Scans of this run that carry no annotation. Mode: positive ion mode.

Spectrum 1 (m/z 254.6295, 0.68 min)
84.0043:7
84.0435:100
84.0800:10
86.0979:39
96.0666:7
110.0517:11
110.0721:51
111.0701:16
121.0380:21
121.0622:12
138.0700:9
142.0889:10
154.0854:8
166.0604:13
174.9785:9
178.0965:7
190.0531:12
190.1417:9
195.1148:17
197.1293:8
199.1115:13
207.1755:9
209.0973:9
212.1232:12
224.0755:7
227.1162:75
228.1674:9
235.1404:13

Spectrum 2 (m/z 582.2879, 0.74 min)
114.0536:6
127.0827:9
129.0644:11
129.1015:30
143.0795:11
155.0827:15
171.0770:8
187.1100:37
195.0864:7
226.1173:23
240.1422:8
244.1278:10
244.1605:7
268.1317:11
269.1342:7
301.1935:7
357.1787:15
364.9890:7
383.1859:6
396.1818:26
397.1867:9
454.2284:85
455.2296:30
493.2374:6
498.1917:6
511.2661:7
564.2712:9
582.2925:100

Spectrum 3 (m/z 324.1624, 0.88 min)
112.0852:21
120.0825:10
125.0711:14
141.1025:7
157.1087:7
164.0918:34
174.1352:6
181.0583:12
183.1233:13
183.1482:10
195.0743:14
199.0733:8
200.1515:29
201.0835:15
205.0987:7
210.0885:100
213.0851:23
227.1198:8
229.1508:20
244.1436:8
255.1071:16
269.1605:45
271.1502:11
272.1364:86
273.1343:13
292.1627:53
301.1592:22
310.1496:7

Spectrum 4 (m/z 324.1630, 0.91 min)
86.0970:5
112.0873:10
141.1031:4
155.0871:5
157.1100:4
164.0928:39
178.0894:15
183.1234:8
183.1488:27
184.1525:3
200.1494:19
201.0842:11
201.1481:4
210.0896:100
211.0904:6
213.0879:14
227.1129:6
229.1557:38
244.1415:4
255.1108:6
268.1314:4
269.1610:44
271.1544:5
272.1361:72
273.1393:9
292.1628:68
301.1571:15
311.1877:4

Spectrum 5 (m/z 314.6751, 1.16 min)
84.0430:6
86.0965:97
116.0666:4
120.0783:7
127.0860:7
129.1073:6
130.0928:8
141.0689:12
143.1178:100
144.1241:5
148.0635:4
155.0780:6
171.1151:21
172.1144:5
175.1194:20
177.1010:4
185.0969:8
187.0734:5
189.0871:4
215.1424:32
225.9992:6
227.1033:5
230.1224:28
244.1743:6
247.1778:5
287.1271:4
290.1256:5
304.1607:4

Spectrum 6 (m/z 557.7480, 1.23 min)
86.0564:20
127.0858:20
143.0825:43
147.0796:23
155.0773:22
173.0951:25
187.1089:62
244.1308:53
261.1191:17
266.1158:20
268.1499:20
310.1561:16
315.1695:14
316.0958:15
343.2105:19
357.1758:100
359.2018:19
365.1192:14
373.2093:21
389.0824:14
396.2042:14
404.6879:15
437.0698:17
440.2122:14
443.7301:18
458.7033:19
463.2074:14
470.7111:15

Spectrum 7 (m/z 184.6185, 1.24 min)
83.0606:9
86.0945:19
93.0421:21
98.9654:10
110.0697:100
111.0719:18
113.9622:15
119.0665:12
138.0564:13
141.9560:19
142.9567:4
144.9876:9
148.9747:9
156.0744:11
157.1303:8
160.9732:12
161.9798:16
164.1190:9
166.0571:19

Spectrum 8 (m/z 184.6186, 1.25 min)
83.0592:7
84.0819:6
86.0943:14
97.0275:6
102.9473:6
110.0714:100
111.0671:6
114.0886:8
132.1001:13
138.0581:5
139.0627:8
141.9537:12
149.9760:8
156.0778:23
156.9456:5
160.9438:6
160.9641:9
181.9583:11
183.0922:6

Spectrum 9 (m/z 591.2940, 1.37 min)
84.0778:5
110.0705:28
111.0730:6
116.0710:4
129.0983:4
130.1029:4
178.1333:15
185.0919:6
223.1566:29
224.1543:3
235.0930:9
239.1513:6
251.1497:10
314.1383:4
332.1433:42
333.1488:7
369.1435:4
379.2108:5
386.2005:3
411.7243:4
426.2171:5
460.7487:5
474.2491:14
474.7428:4
517.7626:12
518.2725:4
582.2892:4
591.2908:100

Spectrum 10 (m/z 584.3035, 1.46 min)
110.0700:5
127.0849:59
129.1005:7
130.0495:12
147.0765:12
155.0826:30
156.0765:5
171.0788:20
211.1080:8
240.1376:6
259.1075:5
260.1612:8
268.1354:5
284.1689:10
297.1547:8
311.1700:9
325.1547:8
339.2020:7
410.2366:14
411.2383:5
430.2277:24
438.2339:38
439.2407:9
446.6981:5
488.1292:6
527.2739:9
576.2230:5
584.3077:100

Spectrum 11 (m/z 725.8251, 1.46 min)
85.0274:19
127.0409:21
127.0880:17
130.0891:14
139.0878:13
167.0797:15
187.1080:100
229.1106:15
244.1244:18
285.1524:15
295.1395:21
325.1485:14
357.1761:30
409.2274:17
454.2287:45
511.3030:15
512.7756:13
563.7784:36
564.2721:36
564.7776:26
616.2896:28
644.7980:65
645.2963:30
645.7956:19
665.8094:22
673.3153:20
722.3662:17
725.8179:23

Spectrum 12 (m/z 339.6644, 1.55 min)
84.0413:13
93.0686:8
138.0676:9
140.0355:8
146.0922:11
147.0776:15
148.0763:9
185.0863:8
189.0742:8
190.0656:20
193.0726:11
204.1046:10
208.0827:10
217.0739:11
218.0625:11
219.0835:8
229.1751:12
235.0834:100
236.0858:23
244.1297:24
259.0941:8
269.0589:13
291.1269:9
294.1399:14
304.1041:60
315.0605:10
317.1000:10
322.1162:56

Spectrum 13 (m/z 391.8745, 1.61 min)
84.0802:100
86.0977:57
118.0626:12
120.0628:21
129.1009:32
130.0482:19
131.1145:14
139.0795:18
147.0825:23
151.0910:12
175.0349:12
187.1101:15
188.1009:15
199.1106:14
209.0937:26
217.1159:57
223.1576:13
226.0819:12
253.0799:22
268.1281:12
271.1509:12
318.6562:20
336.6892:15
353.1865:12
358.1562:12
376.2026:14
380.1993:19
388.2133:14

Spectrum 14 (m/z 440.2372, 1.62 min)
84.0458:13
86.0621:13
86.0947:24
127.0845:58
128.0976:18
129.0970:17
130.1058:12
143.0828:39
155.0845:100
159.0760:14
181.0631:12
183.0677:12
187.1094:25
202.1190:12
209.0513:12
230.0808:11
235.1170:13
240.1703:16
248.0860:12
251.1737:14
265.0267:12
280.1657:14
368.2021:13
373.1486:12
394.1560:13
403.2133:13
404.6879:16
411.7272:16

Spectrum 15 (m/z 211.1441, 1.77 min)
86.0970:12
113.0723:18
113.9887:8
141.0613:9
154.0748:10
155.1544:8
157.0786:8
168.1390:9
184.1507:10
195.1172:6
211.1462:100

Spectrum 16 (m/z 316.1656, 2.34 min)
84.0806:2
86.0958:7
104.0527:17
112.0870:13
115.0850:2
129.1021:4
130.0497:3
132.1002:2
141.1014:4
153.0652:2
157.1075:4
183.1243:13
183.1477:5
188.0940:19
195.0777:4
200.1511:12
202.0912:6
213.0869:11
227.1140:6
229.1541:35
230.1588:5
240.1320:2
255.1082:6
272.1350:100
273.1376:14
274.1417:2
292.1623:3

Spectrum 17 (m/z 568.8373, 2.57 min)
84.0807:4
86.0960:8
115.0857:4
129.1022:6
133.0602:5
155.0822:2
183.1472:2
197.1279:5
198.1239:8
210.1584:2
213.0861:7
214.1543:2
226.1195:21
227.1229:2
228.1679:2
230.1132:100
231.1167:12
243.1362:2
329.1867:3
339.2027:9
340.2011:2
468.2450:7

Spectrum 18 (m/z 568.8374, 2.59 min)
86.0967:39
110.0724:5
116.0687:8
127.0855:4
129.1013:14
155.0836:10
183.1113:5
183.1491:5
186.1248:24
197.1301:8
199.1081:5
200.1360:8
201.1226:6
213.0906:10
214.1181:11
226.1196:19
227.0993:11
229.1505:9
230.1143:100
231.1175:19
232.1225:5
243.1346:8
284.1202:9
340.2141:9
405.2506:5
454.2784:4
468.2491:7
567.2906:7

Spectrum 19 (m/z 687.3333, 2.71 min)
86.0954:10
120.0796:17
129.0659:4
157.0972:11
167.0814:20
169.0958:4
171.0759:12
183.1504:4
184.1080:5
185.0931:10
189.0874:13
207.1131:12
212.1033:23
217.0823:27
218.0837:4
229.1547:100
230.1569:15
235.1081:6
288.1190:13
309.1457:9
343.1985:4
440.2506:30
441.2522:7
516.2100:4
534.2202:14
535.2618:6
535.7628:5
647.2983:4

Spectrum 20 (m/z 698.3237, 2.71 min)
129.0655:9
157.0940:7
171.0765:7
183.1484:7
189.0870:25
212.0979:8
217.0838:37
229.1559:100
230.1612:8
244.1284:12
252.0937:7
288.1182:30
309.1486:10
343.1930:7
349.1509:9
366.1819:8
440.2509:18
462.2326:20
484.2150:8
554.7643:32
555.2642:31
555.7736:9
575.3228:12
590.2899:8
590.7898:8
591.2862:8
689.8155:8
698.3214:12

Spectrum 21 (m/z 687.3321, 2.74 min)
86.0945:9
116.0727:5
120.0803:24
167.0818:10
185.0937:8
189.0882:6
207.1132:16
212.1044:18
215.1391:6
217.0824:24
217.1336:9
229.1532:100
230.1094:5
230.1575:8
288.1218:7
332.1479:6
343.1999:6
385.1777:6
423.2227:6
440.2536:15
441.2440:5
534.2250:13
535.2632:9
535.7653:6
573.2708:6
619.2643:5
685.3663:15
685.4164:6

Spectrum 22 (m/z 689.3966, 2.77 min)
86.0961:13
120.0794:17
126.0568:13
136.0731:12
155.0804:24
169.1318:66
173.0938:11
178.0644:11
181.0983:18
199.1076:22
211.1393:14
215.1394:18
223.1500:13
226.1511:14
229.1530:100
264.0795:13
264.1299:14
268.1564:11
280.1608:12
393.2257:16
441.2528:17
498.2797:12
538.2796:12
568.3541:13
590.3348:15
686.3543:16
687.4162:14
689.3971:44

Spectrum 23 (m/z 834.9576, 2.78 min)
136.0747:64
168.0838:27
169.1356:21
197.1320:19
198.1144:56
214.1394:19
215.1385:21
229.1521:39
230.1434:19
245.1429:21
292.1342:35
296.1658:30
308.2113:19
320.1290:26
363.1820:21
368.2363:22
421.1716:52
473.2733:34
511.2627:24
542.2783:19
582.3947:22
656.4234:20
672.8122:20
689.4003:36
730.3609:22
761.2482:19
831.3423:24
834.9585:100

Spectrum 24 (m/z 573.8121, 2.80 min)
118.0857:2
120.0791:2
171.1485:20
199.1443:10
245.1289:3
344.1823:4
416.2087:3
425.2063:3
426.2152:7
426.7179:4
474.7438:100
475.2455:35
475.7432:13
476.2402:3
480.2591:6
508.2418:3

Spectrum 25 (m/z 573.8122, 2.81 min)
84.0449:5
86.0972:5
120.0789:7
126.0550:4
171.1466:14
187.1086:4
195.1055:4
199.1461:10
245.1265:6
306.1532:4
322.1120:4
344.1817:10
405.2046:4
408.6556:4
411.1947:4
425.2044:4
426.7187:4
449.2548:4
464.2167:4
472.2997:4
474.7479:100
475.2454:55
475.7462:13
476.2400:7
480.2622:6
508.2527:5
552.2080:4
572.3017:4

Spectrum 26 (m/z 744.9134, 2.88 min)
127.0871:5
155.0828:11
169.1084:7
169.1333:62
197.1284:20
226.1504:5
229.1549:100
230.1582:17
338.1337:28
339.2358:5
367.2332:11
409.2107:33
410.2105:12
419.1844:6
420.2119:5
437.2028:67
438.2028:12
522.2911:9
526.8064:12
527.3204:9
550.2857:43
551.2938:17
607.3100:18
608.3105:10
617.3407:5
624.8753:31
625.3770:27
686.3939:15

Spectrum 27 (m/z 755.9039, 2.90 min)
102.0708:11
136.0621:8
155.0826:32
156.0120:10
169.1334:13
211.1455:13
212.1110:9
229.1185:11
229.1633:12
253.1212:9
274.8723:8
304.0040:11
360.1875:35
387.2114:12
410.2752:8
433.2290:17
437.2115:10
537.7377:9
556.5395:8
574.8288:8
586.8137:9
606.3688:10
609.7956:9
619.4985:9
620.4888:8
666.3722:11
699.3682:17
755.8989:100

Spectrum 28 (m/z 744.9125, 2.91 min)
86.0942:51
136.0769:32
169.1337:56
197.1287:29
215.1406:23
227.1476:17
229.1546:100
233.1298:43
261.1191:37
310.2054:18
338.1175:20
338.1445:17
353.2285:17
376.1883:72
377.1920:21
409.2096:26
437.2024:100
438.2316:18
469.2512:18
506.3141:17
550.2778:24
551.2864:28
552.2897:21
604.3180:31
607.3123:27
608.3124:17
624.8765:46
686.4007:20

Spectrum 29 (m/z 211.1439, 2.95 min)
86.0958:20
91.0570:6
123.0389:6
125.9366:5
138.1437:6
139.0973:7
140.1484:6
140.9537:5
153.0654:3
165.9752:12
176.9696:5
183.1526:10
184.1443:9
211.1464:100

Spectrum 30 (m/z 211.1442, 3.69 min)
84.9610:7
86.0977:15
97.9925:9
114.0900:9
117.9960:8
128.9929:6
131.9309:8
138.1323:15
150.9936:8
153.0825:7
154.0727:11
155.1093:8
155.1548:27
165.1056:4
194.1228:5
211.1414:100

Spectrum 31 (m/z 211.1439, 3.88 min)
86.0957:27
87.0988:5
98.0579:5
102.9682:5
110.0582:3
138.1372:5
153.0683:6
156.0820:3
168.1462:7
182.9967:5
183.1505:15
186.9648:5
189.0103:6
196.0695:6
211.1457:100

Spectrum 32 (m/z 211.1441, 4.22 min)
98.0711:9
127.0858:7
155.1540:7
167.1613:10
171.1154:7
183.1462:24
192.1252:6
194.1207:12
197.0820:14
208.0295:6
211.1415:100

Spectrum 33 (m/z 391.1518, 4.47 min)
83.0846:4
123.1152:5
130.8876:3
133.0711:3
158.9888:6
192.0730:5
202.1077:5
207.0314:7
207.0655:6
225.0378:4
229.0394:3
285.1115:7
289.1429:6
294.9678:6
336.9940:6
342.9532:4
344.0110:12
351.0952:3
361.9834:4
367.9941:8
391.1510:100

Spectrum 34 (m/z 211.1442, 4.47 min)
86.0951:5
114.0915:19
127.0886:6
151.0712:7
154.0731:6
155.1576:8
166.8625:8
167.1714:6
179.9066:4
180.9308:7
183.1246:6
183.1462:14
202.0367:6
211.1459:100

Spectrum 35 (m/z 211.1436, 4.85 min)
84.0845:10
84.9620:11
87.1007:9
98.0591:9
99.9862:7
109.1000:9
114.0903:12
129.9763:9
138.1288:9
143.0032:6
149.1075:6
154.0562:5
166.0566:7
181.0955:7
185.1591:6
211.1415:100

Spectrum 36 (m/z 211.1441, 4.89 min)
84.9577:100
86.0932:64
98.0606:62
114.0943:82
120.0596:84
120.0842:49
152.9524:60
154.0698:40
172.1023:44

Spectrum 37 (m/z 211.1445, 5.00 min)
84.9592:18
86.0942:8
100.0689:9
130.8873:9
152.1210:9
154.0760:9
155.0032:12
168.0759:7
170.9155:6
174.0408:8
183.1569:17
196.8774:8
211.1468:100

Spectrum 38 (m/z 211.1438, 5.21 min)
108.9961:8
117.9837:9
125.0192:9
158.0293:6
172.0972:7
196.0605:6
211.1455:100

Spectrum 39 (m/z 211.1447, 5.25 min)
98.0553:14
114.0885:6
115.0522:8
125.9867:9
127.9917:13
138.1265:8
154.0715:16
155.1528:9
166.9606:5
168.1365:14
174.0008:6
184.1461:8
194.1232:5
211.1414:100

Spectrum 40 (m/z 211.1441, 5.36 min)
85.1026:10
86.0950:10
97.0619:13
98.0600:7
109.1007:5
125.0757:10
126.9923:8
145.9898:11
155.0017:11
156.0779:8
172.8906:9
184.1529:8
187.0968:14
211.1459:100

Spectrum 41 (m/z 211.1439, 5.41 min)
85.0984:9
85.9471:8
86.0920:9
100.0769:7
131.9315:5
145.9649:9
151.0087:5
155.1554:9
173.1330:8
183.1496:13
186.9660:6
194.0692:9
211.1468:100

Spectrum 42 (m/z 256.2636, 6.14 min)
83.0843:8
88.0758:11
102.0885:11
112.1153:4
175.9664:11
189.8689:7
219.2062:11
232.9066:11
256.2606:100

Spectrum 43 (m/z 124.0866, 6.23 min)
106.0623:11
124.0872:100

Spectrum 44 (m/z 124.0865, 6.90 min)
84.9585:5
115.9611:10
122.0237:9
124.0846:100

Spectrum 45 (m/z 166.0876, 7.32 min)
83.0556:12
107.0878:10
117.9552:7
120.0800:100
123.0437:11
124.0877:18
125.0691:7
125.9691:6
126.0856:7
137.0752:6
138.0904:9
150.0655:8
166.0892:46

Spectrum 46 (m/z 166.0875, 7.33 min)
93.0685:9
115.9643:8
120.0798:100
125.0829:14
148.0884:7

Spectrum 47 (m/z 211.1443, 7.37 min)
86.0973:23
91.0551:8
98.0615:6
99.0585:7
122.0663:6
135.0448:7
183.1522:7
211.1414:100

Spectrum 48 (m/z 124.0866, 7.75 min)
82.0275:3
83.0583:3
84.0452:4
96.0800:4
115.9693:4
124.0850:100

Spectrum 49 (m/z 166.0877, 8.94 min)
86.0633:7
93.0670:5
103.0532:12
107.0602:9
120.0805:100
124.0830:15
125.0833:4
147.0961:9
148.0852:6
149.0614:10
149.0835:8

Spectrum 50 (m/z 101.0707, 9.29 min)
100.0765:15
101.0704:100

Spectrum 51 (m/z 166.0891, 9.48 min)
83.0585:5
84.0398:4
98.0962:6
103.0512:7
119.9544:5
120.0794:100
121.0827:10
124.0860:24
124.1296:7
125.0754:10
131.0509:7
138.0927:4
148.0845:6
149.0626:7
150.0653:5

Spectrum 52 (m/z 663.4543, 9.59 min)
136.0607:15
158.9736:17
159.9650:13
178.9667:14
210.9719:12
251.0717:13
282.2750:14
297.1649:12
327.0788:34
357.2256:14
363.1779:21
383.1405:68
407.8388:15
414.8911:11
439.1978:51
495.2681:45
496.2357:12
496.2671:22
497.2789:18
522.9827:17
551.3033:13
551.3422:25
607.3923:100
607.4431:22
608.3901:18
609.3871:13
661.4564:17
663.4631:55

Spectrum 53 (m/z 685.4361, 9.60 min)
107.9675:5
109.0627:5
162.8994:4
181.0141:7
190.9027:4
193.9975:3
211.0486:6
239.1181:7
274.9373:7
282.2795:5
326.1326:5
330.9846:6
381.2261:5
401.1223:5
401.2220:4
404.3556:3
450.9983:3
479.2996:3
565.5693:8
566.5577:4
665.4251:4
683.2621:3
683.3524:11
683.6001:3
683.6435:4
685.4407:100

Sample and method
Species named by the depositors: Homo sapiens
Instrument: maXis
Study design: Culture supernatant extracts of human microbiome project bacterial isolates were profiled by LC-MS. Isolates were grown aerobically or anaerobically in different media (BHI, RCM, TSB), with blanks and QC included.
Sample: strain: Staphylococcus epidermidis NIHLM001; material: culture supernatant; extract: SPE, 100% methanol elution; medium: brain heart infusion broth; setting: aerobic; method: C18 reverse phase, positive ESI, maXis Impact HD
Dataset: HMP cultures full set
